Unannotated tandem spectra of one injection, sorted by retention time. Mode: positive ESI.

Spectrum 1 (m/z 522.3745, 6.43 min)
peak_list = [(104.1079,37),(140.0750,18),(184.0745,100),(236.1496,37),(433.2955,30),(451.2180,25),(476.2436,24),(504.3527,19),(505.3725,17),(522.3771,52)]

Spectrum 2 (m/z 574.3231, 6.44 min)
peak_list = [(95.0868,19),(141.0731,12),(143.0847,12),(184.0748,74),(245.9368,13),(389.3053,100),(390.3083,17),(391.3172,14),(441.8833,13),(444.1746,12)]

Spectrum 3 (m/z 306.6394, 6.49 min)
peak_list = [(107.0882,21),(121.1010,38),(136.9315,91),(147.1185,21),(154.9436,75),(172.9536,46),(192.9574,41),(201.1235,22),(210.9674,100),(228.9766,32)]

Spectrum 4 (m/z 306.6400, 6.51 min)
peak_list = [(118.9211,35),(119.0865,23),(136.9313,92),(154.9422,60),(172.9518,40),(174.9426,22),(184.0750,36),(192.9595,90),(210.9690,79),(228.9785,100)]

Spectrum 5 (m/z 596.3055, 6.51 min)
peak_list = [(189.9875,11),(207.9993,38),(282.0372,13),(389.3043,33),(491.2521,40),(507.2266,12),(509.2640,100),(510.2697,28),(535.2723,16),(596.2974,47)]

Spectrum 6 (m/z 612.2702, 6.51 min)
peak_list = [(208.0010,23),(305.2154,9),(407.3114,17),(482.2009,10),(507.2184,100),(508.2190,13),(509.2383,12),(519.0328,9),(525.2274,98),(526.2371,28)]

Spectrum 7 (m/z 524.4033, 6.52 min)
peak_list = [(144.1062,10),(236.1488,100),(237.1530,14),(238.1590,6),(428.7707,6),(429.8346,6),(506.3861,18),(507.3865,10),(507.4997,6),(524.3962,39)]

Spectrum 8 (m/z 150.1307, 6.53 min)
peak_list = [(93.0686,5),(94.0675,6),(106.0681,12),(120.0824,23),(121.0861,4),(122.0986,4),(132.0986,4),(134.0974,65),(135.1052,100),(150.1297,16)]

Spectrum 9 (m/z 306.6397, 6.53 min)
peak_list = [(109.1024,33),(136.9310,83),(154.9418,100),(172.9534,59),(192.0553,27),(192.9573,77),(210.9675,84),(221.0664,55),(226.0834,25),(267.1228,29)]

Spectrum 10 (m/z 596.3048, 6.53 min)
peak_list = [(207.9997,39),(389.3058,23),(411.2877,16),(429.2946,20),(491.2495,34),(492.2603,16),(509.2680,100),(510.2660,51),(511.2722,16),(596.3000,23)]

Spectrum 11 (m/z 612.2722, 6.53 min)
peak_list = [(184.0756,29),(207.9966,48),(228.9803,19),(371.2207,43),(421.2950,20),(468.8560,26),(507.2162,100),(507.8312,19),(508.2270,24),(525.2289,94)]

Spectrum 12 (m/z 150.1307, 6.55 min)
peak_list = [(107.0750,5),(108.0790,6),(118.0653,4),(120.0811,19),(121.0896,4),(134.0968,54),(134.9417,4),(135.1048,100),(136.1062,15),(150.1281,15)]

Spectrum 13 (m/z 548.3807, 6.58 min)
peak_list = [(104.1075,27),(184.0743,75),(443.3147,39),(444.3253,19),(459.3120,100),(459.3768,17),(460.3135,58),(487.3113,22),(546.3793,27),(548.3763,26)]

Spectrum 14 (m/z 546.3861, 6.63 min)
peak_list = [(87.0831,24),(236.0054,21),(329.2223,21),(344.2271,19),(395.8788,22),(443.3189,27),(444.3330,36),(459.3094,100),(460.3170,55),(488.2950,21)]

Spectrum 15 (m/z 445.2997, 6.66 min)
peak_list = [(201.1574,19),(289.8749,20),(290.9670,20),(336.9508,23),(352.8947,18),(359.1916,30),(392.8153,17),(396.8885,19),(443.2222,25),(445.2946,100)]

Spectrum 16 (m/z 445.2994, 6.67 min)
peak_list = [(154.9375,17),(187.0439,14),(253.1405,14),(341.1738,19),(356.8610,14),(361.0841,14),(419.1813,18),(430.8330,14),(443.2312,36),(445.2948,100)]

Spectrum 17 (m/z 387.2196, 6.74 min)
peak_list = [(158.9792,9),(165.9777,8),(250.9462,9),(299.1256,15),(324.3269,100),(325.3257,20),(326.3357,15),(346.0309,9),(350.8736,11),(351.2182,9)]

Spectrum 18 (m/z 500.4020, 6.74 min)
peak_list = [(144.1048,33),(158.9641,10),(230.9057,10),(236.1513,100),(237.1529,17),(377.3626,11),(384.0492,12),(397.2019,12),(482.3908,36),(483.3872,9)]

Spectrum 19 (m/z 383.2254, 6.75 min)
peak_list = [(107.0892,14),(142.9395,13),(184.0837,12),(251.0895,12),(295.1951,11),(312.1559,12),(324.3258,100),(325.3298,20),(342.3682,13),(354.4181,12)]

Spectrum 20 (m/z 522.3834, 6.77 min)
peak_list = [(124.9996,19),(144.0645,21),(184.0729,34),(385.9932,23),(410.8616,18),(419.3050,19),(435.3089,100),(446.0211,18),(462.3837,18),(476.8134,22)]

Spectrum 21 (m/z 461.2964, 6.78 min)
peak_list = [(109.0710,17),(181.1091,17),(196.0471,18),(269.1330,21),(290.9156,22),(333.1683,100),(347.1751,20),(352.8643,17),(365.8340,21),(377.1029,20)]

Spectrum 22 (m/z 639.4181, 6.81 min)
peak_list = [(140.1479,12),(230.0264,10),(287.0862,9),(335.1340,9),(373.2295,10),(375.8678,10),(482.7862,10),(482.9087,14),(541.8062,10),(639.4110,100)]

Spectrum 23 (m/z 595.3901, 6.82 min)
peak_list = [(232.1259,86),(283.2047,89),(373.2602,73),(407.2598,94),(408.3105,74),(412.7806,86),(486.8439,100),(519.2954,91),(550.2933,80),(579.1349,74)]

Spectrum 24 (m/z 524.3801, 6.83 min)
peak_list = [(104.1068,37),(105.1114,11),(184.0736,100),(185.0781,8),(199.0430,6),(258.1116,8),(341.3072,17),(506.3599,9),(508.3869,6),(524.3770,27)]

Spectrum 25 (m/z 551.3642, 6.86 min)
peak_list = [(140.0703,8),(208.0003,8),(216.9374,12),(409.1861,9),(445.2700,8),(446.8252,9),(451.8749,8),(473.3659,8),(516.8044,8),(551.3594,100)]

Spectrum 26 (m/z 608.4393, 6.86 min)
peak_list = [(104.1075,6),(184.0746,100),(185.0810,18),(271.3157,4),(482.3650,8),(506.2826,6),(522.1932,5),(568.7892,4),(605.4243,16),(606.4292,9)]

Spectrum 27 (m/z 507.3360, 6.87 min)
peak_list = [(105.1131,18),(176.9952,16),(193.1602,16),(304.8330,15),(374.8540,15),(390.9088,18),(410.3867,16),(414.0029,15),(471.8732,17),(507.3296,100)]

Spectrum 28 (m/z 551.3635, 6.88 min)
peak_list = [(175.0387,97),(321.2294,79),(328.8466,76),(406.0802,100),(412.2191,74),(443.2524,79),(445.2281,88),(447.8060,79),(461.2621,97),(473.9680,80)]

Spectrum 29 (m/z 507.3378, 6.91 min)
peak_list = [(185.9841,11),(236.9230,10),(240.9159,10),(302.1390,11),(366.9736,15),(373.8488,12),(387.0424,10),(393.2927,10),(404.4933,10),(507.3317,100)]

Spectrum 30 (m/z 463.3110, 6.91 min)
peak_list = [(158.9666,8),(186.0791,9),(215.0741,9),(282.9202,10),(327.0803,8),(388.8416,8),(392.2836,9),(403.8531,11),(410.8663,8),(463.3054,100)]

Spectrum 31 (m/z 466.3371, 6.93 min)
peak_list = [(142.0291,6),(155.0080,11),(194.9290,5),(294.3168,100),(295.3196,24),(312.3284,28),(422.8571,6),(463.3035,7),(464.3072,9),(466.3347,12)]

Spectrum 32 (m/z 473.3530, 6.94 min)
peak_list = [(123.0415,83),(135.0012,72),(167.0101,78),(253.0757,86),(336.0494,69),(378.9689,66),(426.8690,89),(432.8063,89),(447.2250,100),(455.3294,75)]

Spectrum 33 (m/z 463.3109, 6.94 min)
peak_list = [(124.9997,3),(142.0275,4),(155.0142,8),(294.3167,100),(295.3199,5),(312.3257,23),(392.2913,10),(443.2399,5),(448.3224,6),(463.3067,12)]

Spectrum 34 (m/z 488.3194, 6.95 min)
peak_list = [(120.9665,10),(146.0015,10),(164.0079,8),(176.9926,68),(195.0024,8),(365.3064,10),(427.2605,9),(445.2702,100),(446.2744,19),(447.2863,9)]

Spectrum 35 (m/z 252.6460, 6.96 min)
peak_list = [(102.9312,18),(119.9281,23),(136.9314,100),(140.9261,29),(154.9417,52),(172.9530,30),(176.9663,25),(210.9703,21),(232.9245,17),(233.1615,20)]

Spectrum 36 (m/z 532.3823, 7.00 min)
peak_list = [(104.1071,17),(105.1231,12),(146.9829,14),(224.9326,11),(274.9299,13),(436.8353,12),(473.2990,100),(474.3050,43),(474.3364,19),(503.8115,15)]

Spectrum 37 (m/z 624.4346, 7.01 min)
peak_list = [(158.9640,12),(184.0725,100),(209.0816,13),(224.1052,12),(235.1983,12),(296.1428,14),(331.1671,12),(373.2304,12),(441.8828,12),(622.0222,14)]

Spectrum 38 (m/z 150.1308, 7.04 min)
peak_list = [(106.0649,6),(117.0725,3),(119.0736,4),(120.0813,28),(122.0964,3),(132.0783,4),(134.0972,46),(135.1052,100),(136.1084,13),(150.1284,18)]

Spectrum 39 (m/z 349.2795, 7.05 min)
peak_list = [(109.0657,14),(123.0823,24),(125.0921,10),(145.1035,8),(149.0909,8),(179.1438,100),(180.1478,15),(193.1575,20),(293.2137,11),(303.2683,10)]

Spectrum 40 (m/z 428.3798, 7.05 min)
peak_list = [(144.1031,82),(177.0324,86),(224.9361,74),(226.9524,79),(292.9465,69),(312.3673,75),(320.8802,100),(346.8352,82),(352.8804,90),(368.3556,75)]

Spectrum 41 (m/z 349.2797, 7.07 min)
peak_list = [(119.0956,21),(123.0812,100),(124.0826,24),(135.0808,21),(161.1310,28),(179.1441,49),(233.1947,22),(293.2133,82),(294.2253,30),(349.2755,33)]

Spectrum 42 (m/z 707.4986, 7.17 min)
peak_list = [(158.9664,14),(362.8634,13),(441.2969,13),(502.8913,16),(504.2981,13),(544.7324,14),(602.8101,14),(605.1479,13),(612.2084,24),(707.5011,100)]

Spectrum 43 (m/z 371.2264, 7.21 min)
peak_list = [(149.0129,15),(163.0753,16),(166.0572,17),(193.0993,16),(228.1318,17),(245.1160,100),(246.1224,15),(246.1280,16),(247.1178,16),(285.0162,16)]

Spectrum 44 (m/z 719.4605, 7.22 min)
peak_list = [(164.0798,17),(182.0883,10),(213.1252,32),(214.1333,9),(245.1165,100),(246.1191,25),(353.2113,36),(371.2206,91),(372.2247,33),(373.2326,10)]

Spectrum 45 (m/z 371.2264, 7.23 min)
peak_list = [(117.0648,16),(128.8614,14),(134.9246,14),(245.1161,100),(246.1161,19),(304.8938,18),(315.2290,15),(323.3188,15),(334.8514,14),(336.8944,18)]

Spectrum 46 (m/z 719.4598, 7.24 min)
peak_list = [(121.0275,22),(158.1294,19),(165.0890,21),(245.1167,100),(371.2182,28),(371.8884,19),(408.8754,23),(533.1823,19),(546.8713,22),(579.7570,22)]

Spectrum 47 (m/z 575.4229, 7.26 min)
peak_list = [(311.2419,88),(371.1635,77),(373.8907,82),(418.8064,79),(420.8861,75),(435.8166,72),(442.2843,69),(447.8220,69),(477.2179,78),(527.6594,100)]

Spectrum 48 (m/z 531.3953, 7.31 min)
peak_list = [(193.0853,8),(243.9337,11),(262.9245,8),(273.0982,9),(288.9165,10),(407.4523,8),(436.8227,11),(484.3482,9),(503.1639,8),(531.3898,100)]

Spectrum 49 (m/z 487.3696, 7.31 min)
peak_list = [(201.1205,40),(240.9249,43),(289.1398,48),(302.9211,36),(326.8785,42),(353.2123,100),(412.8531,50),(427.0328,61),(427.2261,48),(472.1709,50)]

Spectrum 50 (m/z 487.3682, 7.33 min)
peak_list = [(154.0862,8),(161.1339,6),(187.1361,7),(237.0756,7),(240.9090,6),(321.0286,7),(343.2109,7),(367.1973,37),(368.1994,12),(487.3618,100)]

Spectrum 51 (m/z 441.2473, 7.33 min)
peak_list = [(214.9189,76),(247.0608,81),(289.1190,76),(313.8590,83),(319.1948,73),(328.1745,79),(338.8632,79),(392.2701,89),(398.8365,76),(436.3644,100)]

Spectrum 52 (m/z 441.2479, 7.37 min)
peak_list = [(128.0358,100),(263.0977,72),(307.8628,82),(341.0541,91),(357.1464,76),(374.8723,79),(383.1628,91),(384.1303,78),(416.1792,72),(420.1797,78)]

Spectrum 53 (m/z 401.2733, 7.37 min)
peak_list = [(157.1024,15),(169.0115,15),(181.1037,16),(218.9730,15),(232.9267,15),(299.1915,19),(300.8461,15),(318.8788,16),(342.2055,15),(399.3102,100)]

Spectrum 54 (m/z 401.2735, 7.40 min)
peak_list = [(216.9165,9),(218.1169,8),(221.1104,11),(264.9378,10),(268.8719,9),(272.8843,10),(282.8595,10),(294.9041,9),(399.3091,100),(401.2765,12)]

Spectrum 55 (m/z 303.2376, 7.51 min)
peak_list = [(105.0711,38),(107.0870,43),(119.0864,67),(121.1028,67),(133.1024,100),(135.1149,45),(147.1167,55),(159.1182,47),(161.1327,78),(171.1193,38)]

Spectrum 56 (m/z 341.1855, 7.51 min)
peak_list = [(166.0322,27),(175.1201,19),(193.0513,24),(195.0705,23),(205.0628,22),(211.0652,33),(223.0655,18),(241.0764,25),(245.1133,17),(341.1806,100)]

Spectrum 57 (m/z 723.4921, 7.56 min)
peak_list = [(90.9790,16),(164.0839,37),(165.0864,37),(184.0833,15),(193.0850,18),(215.1411,35),(245.1154,100),(355.2195,26),(373.2333,76),(374.2349,29)]

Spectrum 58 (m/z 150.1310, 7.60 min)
peak_list = [(91.0546,3),(94.0655,3),(106.0694,3),(107.0722,3),(120.0820,17),(121.0832,3),(134.0972,51),(135.1050,100),(136.1079,16),(150.1289,18)]

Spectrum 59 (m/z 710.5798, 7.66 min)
peak_list = [(184.0672,8),(310.9365,8),(355.2257,100),(356.2288,13),(378.3362,42),(379.2223,13),(379.3375,11),(469.8169,9),(470.7880,9),(589.4868,8)]

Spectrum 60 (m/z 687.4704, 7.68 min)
peak_list = [(336.9289,12),(355.2263,100),(356.2339,29),(399.2590,15),(403.2855,14),(419.0961,16),(484.1954,12),(494.8244,15),(628.4222,14),(684.4412,12)]

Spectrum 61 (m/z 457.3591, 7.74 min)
peak_list = [(170.9994,81),(244.9202,86),(256.0221,86),(280.9152,100),(300.8880,93),(313.2114,81),(318.8509,93),(330.9283,76),(417.2078,88),(435.2190,75)]

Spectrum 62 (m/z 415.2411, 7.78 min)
peak_list = [(149.0103,15),(178.0184,16),(226.0772,14),(294.9077,17),(295.1915,14),(313.1994,24),(331.2152,16),(349.2253,15),(367.1982,17),(413.3287,100)]

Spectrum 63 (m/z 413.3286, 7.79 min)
peak_list = [(215.0069,14),(310.9191,14),(316.8542,16),(348.8461,15),(365.2217,15),(367.2021,16),(368.1943,20),(371.8963,13),(372.8910,21),(413.3255,100)]

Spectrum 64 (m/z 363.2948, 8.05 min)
peak_list = [(119.0854,14),(123.0810,39),(135.1176,8),(137.0967,8),(147.1169,8),(179.1440,100),(180.1474,17),(193.1559,9),(307.2337,9),(363.2946,12)]

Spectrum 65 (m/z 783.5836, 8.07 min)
peak_list = [(249.1555,8),(273.1543,8),(304.9127,10),(385.2707,8),(386.2870,8),(403.2815,100),(404.2849,52),(405.2781,8),(441.8955,8),(643.7808,9)]

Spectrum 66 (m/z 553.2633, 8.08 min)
peak_list = [(233.1245,10),(247.0896,9),(262.9303,11),(265.9206,11),(275.8878,9),(343.0754,10),(414.9019,9),(458.7923,9),(512.8123,9),(553.2598,100)]

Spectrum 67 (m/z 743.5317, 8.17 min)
peak_list = [(133.9834,11),(158.9668,9),(383.2579,100),(384.2560,26),(474.8136,10),(485.8484,12),(560.3019,9),(579.1215,10),(684.4786,9),(741.4268,10)]

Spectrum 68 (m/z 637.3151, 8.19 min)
peak_list = [(147.1215,9),(189.1593,15),(337.0147,10),(393.0871,22),(525.1780,27),(526.1806,20),(581.2434,100),(582.2484,53),(583.2704,12),(637.3082,29)]

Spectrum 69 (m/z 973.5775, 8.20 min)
peak_list = [(333.2639,21),(334.9081,21),(335.1339,19),(338.1024,33),(659.2905,100),(660.2829,50),(661.3007,23),(678.3215,17),(700.3183,17),(834.6547,21)]

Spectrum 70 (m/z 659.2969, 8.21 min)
peak_list = [(93.0734,7),(158.9689,6),(181.0770,6),(273.0455,8),(399.2028,6),(498.7835,6),(508.8670,6),(513.7857,7),(650.2344,7),(659.2874,100)]

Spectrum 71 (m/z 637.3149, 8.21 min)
peak_list = [(122.0631,20),(253.0879,18),(288.9198,20),(393.0828,34),(491.8666,20),(525.1800,24),(528.7798,17),(581.2411,100),(582.2448,36),(637.3065,46)]

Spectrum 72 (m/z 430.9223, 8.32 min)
peak_list = [(158.9669,30),(184.0784,28),(214.1385,20),(226.9516,34),(289.0896,20),(295.1954,33),(332.2116,20),(411.2911,77),(412.2963,34),(429.2979,100)]

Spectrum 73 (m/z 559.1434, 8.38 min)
peak_list = [(137.0576,16),(150.0252,17),(220.9362,14),(262.9272,20),(358.8755,17),(492.2337,14),(492.7902,15),(544.7845,14),(557.4642,20),(559.1353,100)]

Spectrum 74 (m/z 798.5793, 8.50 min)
peak_list = [(184.0736,100),(218.9141,16),(371.1632,19),(381.3076,17),(397.2605,21),(437.1967,29),(441.2830,24),(668.8322,19),(693.0786,22),(789.4695,18)]

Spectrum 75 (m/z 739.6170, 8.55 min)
peak_list = [(262.9167,11),(270.9621,11),(378.2937,10),(381.2951,100),(382.2992,53),(383.2997,15),(398.9052,14),(441.2921,10),(453.8003,10),(617.2701,12)]

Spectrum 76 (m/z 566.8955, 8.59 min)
peak_list = [(120.9926,18),(158.9652,33),(226.9518,100),(227.9558,18),(297.1850,16),(302.1459,15),(323.1438,15),(334.9008,16),(431.7798,16),(565.3103,17)]

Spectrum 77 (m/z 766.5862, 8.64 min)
peak_list = [(135.0010,13),(184.0746,100),(226.9588,16),(288.9302,13),(327.1883,14),(370.8610,15),(408.3328,17),(538.7900,13),(615.3054,15),(766.5794,15)]

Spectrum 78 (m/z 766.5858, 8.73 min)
peak_list = [(158.9692,12),(184.0734,100),(200.9515,21),(226.9490,16),(289.9260,12),(407.3686,15),(424.8853,13),(585.2579,20),(636.5408,12),(766.5781,20)]

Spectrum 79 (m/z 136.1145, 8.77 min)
peak_list = [(97.9963,12),(105.0586,14),(106.0648,29),(108.0881,11),(118.0660,26),(119.0737,14),(120.0811,46),(121.0894,100),(122.0920,24),(134.0991,25)]

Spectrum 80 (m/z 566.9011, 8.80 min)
peak_list = [(158.9658,34),(226.9515,100),(236.0754,12),(270.9781,12),(301.9282,15),(404.8698,14),(502.8788,15),(518.8558,12),(521.8521,15),(565.3626,15)]

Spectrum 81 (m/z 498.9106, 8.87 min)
peak_list = [(158.9648,23),(192.9746,12),(226.9534,100),(227.9555,13),(242.9152,12),(294.9389,24),(314.8934,12),(341.2565,11),(385.2430,11),(388.8529,12)]

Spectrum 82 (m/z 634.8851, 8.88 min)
peak_list = [(137.0597,16),(158.9609,14),(180.0287,17),(226.9552,100),(227.0027,13),(237.0974,13),(362.3064,14),(382.8834,13),(433.2196,17),(483.7526,13)]

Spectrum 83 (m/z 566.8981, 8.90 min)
peak_list = [(90.9773,18),(158.9644,75),(205.1170,18),(226.9515,100),(227.9568,17),(284.1365,17),(294.9500,16),(390.8652,17),(425.2624,16),(534.2633,16)]

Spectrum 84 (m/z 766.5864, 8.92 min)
peak_list = [(184.0754,100),(185.0790,13),(226.9535,16),(245.0012,13),(288.9506,14),(360.8854,14),(362.9115,14),(382.4244,18),(424.8963,32),(430.9181,22)]

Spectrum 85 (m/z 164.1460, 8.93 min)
peak_list = [(108.0801,19),(120.0819,22),(121.0888,16),(133.0773,13),(134.0954,59),(135.1068,100),(136.1080,12),(148.1106,15),(149.1173,38),(150.1230,17)]

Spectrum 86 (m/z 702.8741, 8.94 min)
peak_list = [(135.0035,18),(226.9538,100),(227.9607,16),(294.9400,16),(317.2080,14),(362.9307,19),(397.2220,15),(430.9011,24),(553.2858,15),(560.4807,15)]

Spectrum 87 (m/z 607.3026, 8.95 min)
peak_list = [(151.0753,18),(158.9642,28),(200.9531,100),(226.9473,16),(268.9378,33),(310.9327,22),(336.9174,34),(412.2434,22),(547.2753,34),(605.4174,21)]

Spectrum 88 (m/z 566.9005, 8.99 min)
peak_list = [(158.9642,33),(203.0500,17),(226.9518,100),(227.9544,16),(237.9257,15),(244.9825,16),(254.9087,20),(294.8668,16),(318.9076,15),(459.2143,15)]

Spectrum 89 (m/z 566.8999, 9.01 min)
peak_list = [(158.9630,30),(159.9667,18),(226.9548,100),(227.9558,14),(240.9095,13),(322.8682,12),(360.8956,12),(362.9167,12),(377.2114,14),(388.8373,11)]

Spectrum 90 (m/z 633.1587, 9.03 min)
peak_list = [(140.9617,17),(226.9511,100),(239.7309,15),(294.9392,35),(312.1132,15),(335.2065,14),(362.8673,16),(380.8572,15),(420.8248,14),(609.3804,14)]

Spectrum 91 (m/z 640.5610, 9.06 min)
peak_list = [(158.9639,100),(196.1781,64),(213.1867,66),(226.9529,72),(297.2058,76),(298.2036,78),(381.2961,62),(569.3245,64),(604.8591,77),(638.5388,84)]

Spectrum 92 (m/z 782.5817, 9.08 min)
peak_list = [(175.9640,7),(184.0736,100),(185.0748,11),(200.9608,8),(226.9430,7),(271.9813,7),(534.8270,7),(643.7253,7),(764.5607,18),(765.5621,14)]

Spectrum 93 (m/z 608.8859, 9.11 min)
peak_list = [(113.0603,15),(121.0692,13),(200.9543,100),(202.9481,14),(265.9726,17),(270.9749,14),(291.0825,14),(345.9088,14),(404.9338,14),(576.3893,14)]

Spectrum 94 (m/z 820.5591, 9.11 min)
peak_list = [(158.9641,13),(226.9516,53),(393.2257,13),(613.4031,22),(620.8174,14),(678.8299,13),(740.3426,14),(748.3131,16),(761.4869,14),(820.5543,100)]

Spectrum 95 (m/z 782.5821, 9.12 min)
peak_list = [(184.0749,100),(185.0730,5),(226.9562,6),(378.9045,5),(384.9194,5),(717.4917,6),(764.5627,21),(765.5583,11),(767.5739,6),(782.5743,6)]

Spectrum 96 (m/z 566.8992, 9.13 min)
peak_list = [(98.9226,16),(158.9646,61),(181.0826,17),(197.1385,15),(226.9542,100),(227.9578,15),(228.9653,15),(298.9065,15),(362.9209,14),(381.3123,15)]

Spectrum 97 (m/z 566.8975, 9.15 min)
peak_list = [(158.9655,25),(159.9742,11),(226.9515,100),(227.9522,14),(294.1153,13),(317.2039,18),(355.2874,12),(528.8396,11),(564.3592,14),(565.3312,24)]

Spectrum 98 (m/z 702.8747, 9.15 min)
peak_list = [(135.0125,15),(158.9662,20),(226.9512,100),(227.9723,13),(228.9620,16),(294.9371,12),(362.9272,37),(524.2637,13),(568.8073,13),(645.4479,13)]

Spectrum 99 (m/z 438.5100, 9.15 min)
peak_list = [(214.2488,10),(264.9639,14),(270.3262,11),(277.8746,12),(327.8688,10),(330.8846,10),(339.2083,11),(370.2593,9),(399.1831,13),(438.5045,100)]

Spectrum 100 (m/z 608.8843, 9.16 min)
peak_list = [(193.1544,18),(200.9515,100),(226.9462,20),(227.9483,20),(268.9358,31),(270.9725,22),(336.9240,35),(407.1952,19),(438.5005,19),(491.3020,19)]

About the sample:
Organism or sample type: Acropora yongei
Acquired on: maXis
Material: coral tissue extract
Extract: 70% methanol
Method: C18 UPLC, positive ESI, maXis Q-TOF
Study: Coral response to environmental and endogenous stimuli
